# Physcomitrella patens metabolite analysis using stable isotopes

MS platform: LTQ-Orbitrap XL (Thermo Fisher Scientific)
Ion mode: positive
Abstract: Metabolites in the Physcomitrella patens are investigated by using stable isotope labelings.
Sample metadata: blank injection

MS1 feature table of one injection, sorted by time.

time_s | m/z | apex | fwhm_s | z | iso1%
1742 | 294.243 | 1.6e4 | 18 | - | -
1742 | 366.249 | 9.7e3 | 591 | - | -
1742 | 198.432 | 5.8e3 | 54 | - | -
1744 | 250.217 | 1.7e4 | 10 | - | -
1744 | 219.174 | 9.9e3 | 23 | - | -
1744 | 110.008 | 3.4e3 | 49 | - | -
1747 | 253.143 | 3.8e3 | 166 | - | -
1752 | 349.205 | 3.4e3 | 134 | - | -
1752 | 279.180 | 3.3e3 | 18 | - | -
1755 | 324.238 | 7.4e3 | 26 | - | -
1755 | 287.055 | 4.0e3 | 15 | - | -
1760 | 275.233 | 9.7e3 | 10 | - | -
1762 | 346.186 | 5.4e3 | 75 | - | -
1762 | 496.275 | 3.7e3 | 157 | - | -
1762 | 280.212 | 3.6e3 | 57 | - | -
1765 | 287.233 | 5.8e3 | 15 | - | -
1765 | 242.175 | 5.0e3 | 10 | - | -
1765 | 435.297 | 4.2e3 | 196 | - | -
1767 | 276.217 | 6.5e3 | 49 | - | -
1767 | 500.307 | 4.0e3 | 295 | - | -
1770 | 110.522 | 5.4e3 | 77 | - | -
1773 | 412.327 | 1.1e4 | 36 | - | -
1773 | 384.296 | 8.2e3 | 28 | - | -
1773 | 304.892 | 3.4e3 | 18 | - | -
1775 | 367.269 | 6.4e3 | 31 | - | -
1778 | 471.246 | 3.4e3 | 20 | - | -
1780 | 349.241 | 4.3e3 | 287 | - | -
1780 | 286.165 | 3.5e3 | 44 | - | -
1785 | 320.170 | 3.5e3 | 34 | - | -
1788 | 348.202 | 1.7e4 | 344 | - | -
1788 | 426.270 | 1.2e4 | 467 | - | -
1788 | 452.249 | 4.8e3 | 326 | - | -
1788 | 380.264 | 4.1e3 | 183 | - | -
1788 | 435.278 | 3.6e3 | 72 | - | -
1788 | 433.263 | 3.3e3 | 57 | - | -
1790 | 102.128 | 1.6e4 | 15 | - | -
1790 | 167.013 | 1.5e4 | 1265 | - | -
1790 | 127.100 | 1.1e4 | 18 | - | -
1790 | 365.236 | 7.4e3 | 259 | - | -
1790 | 452.304 | 6.6e3 | 111 | - | -
1790 | 432.277 | 5.8e3 | 188 | - | -
1790 | 343.207 | 5.0e3 | 18 | - | -
1790 | 348.274 | 4.6e3 | 149 | - | -
1790 | 468.299 | 3.4e3 | 106 | - | -
1793 | 438.270 | 1.6e4 | 385 | 1 | 19
1793 | 257.222 | 1.6e4 | 10 | - | -
1793 | 187.016 | 1.5e4 | 10 | - | -
1793 | 316.188 | 5.0e3 | 18 | - | -
1793 | 376.197 | 5.0e3 | 410 | - | -
1793 | 307.194 | 3.9e3 | 288 | - | -
1796 | 495.299 | 3.9e3 | 165 | - | -
1801 | 245.222 | 1.6e4 | 23 | - | -
1801 | 378.249 | 1.5e4 | 451 | - | -
1801 | 422.239 | 9.1e3 | 231 | - | -
1801 | 364.197 | 4.9e3 | 193 | - | -
1801 | 245.138 | 3.9e3 | 149 | - | -
1806 | 320.243 | 1.1e4 | 257 | - | -
1809 | 223.059 | 3.4e3 | 23 | - | -
1811 | 216.196 | 1.1e4 | 10 | - | -
1814 | 153.091 | 3.6e3 | 231 | - | -
1816 | 512.307 | 5.4e3 | 114 | - | -
1816 | 198.434 | 4.6e3 | 16 | - | -
1816 | 339.312 | 3.9e3 | 18 | - | -
1819 | 468.280 | 4.5e3 | 183 | - | -
1822 | 673.480 | 3.6e3 | 96 | - | -
1827 | 310.222 | 4.8e3 | 67 | - | -
1827 | 130.008 | 4.7e3 | 272 | - | -
1829 | 293.196 | 6.4e3 | 26 | - | -
1829 | 219.174 | 6.0e3 | 18 | - | -
1832 | 419.218 | 1.6e4 | 13 | - | -
1832 | 372.319 | 5.7e3 | 67 | - | -
1832 | 382.280 | 4.3e3 | 47 | - | -
1832 | 368.264 | 3.9e3 | 52 | - | -
1837 | 343.207 | 3.7e3 | 36 | - | -
1840 | 452.286 | 6.4e3 | 147 | - | -
1840 | 377.236 | 4.9e3 | 418 | - | -
1840 | 372.202 | 3.9e3 | 132 | - | -
1840 | 620.364 | 3.8e3 | 18 | - | -
1840 | 351.221 | 3.4e3 | 67 | - | -
1842 | 434.239 | 9.3e3 | 451 | - | -
1842 | 187.016 | 7.5e3 | 13 | - | -
1845 | 362.254 | 1.1e4 | 545 | - | -
1845 | 360.202 | 1.1e4 | 571 | - | -
1845 | 406.335 | 3.5e3 | 134 | - | -
1847 | 476.249 | 4.7e3 | 344 | - | -
1847 | 289.165 | 4.0e3 | 34 | - | -
1850 | 424.291 | 6.3e3 | 236 | - | -
1850 | 440.286 | 4.3e3 | 308 | - | -
1850 | 449.258 | 3.3e3 | 28 | - | -
1853 | 554.317 | 4.1e3 | 282 | - | -
1858 | 450.288 | 9.8e3 | 229 | - | -
1858 | 334.259 | 6.0e3 | 246 | - | -
1858 | 422.330 | 4.7e3 | 190 | - | -
1858 | 289.184 | 3.9e3 | 167 | - | -
1858 | 342.191 | 3.8e3 | 67 | - | -
1860 | 492.390 | 4.9e3 | 170 | - | -
1863 | 498.291 | 4.7e3 | 218 | - | -
1866 | 420.223 | 6.4e3 | 239 | - | -
1868 | 624.359 | 3.7e3 | 210 | - | -
1873 | 264.253 | 1.2e4 | 10 | - | -
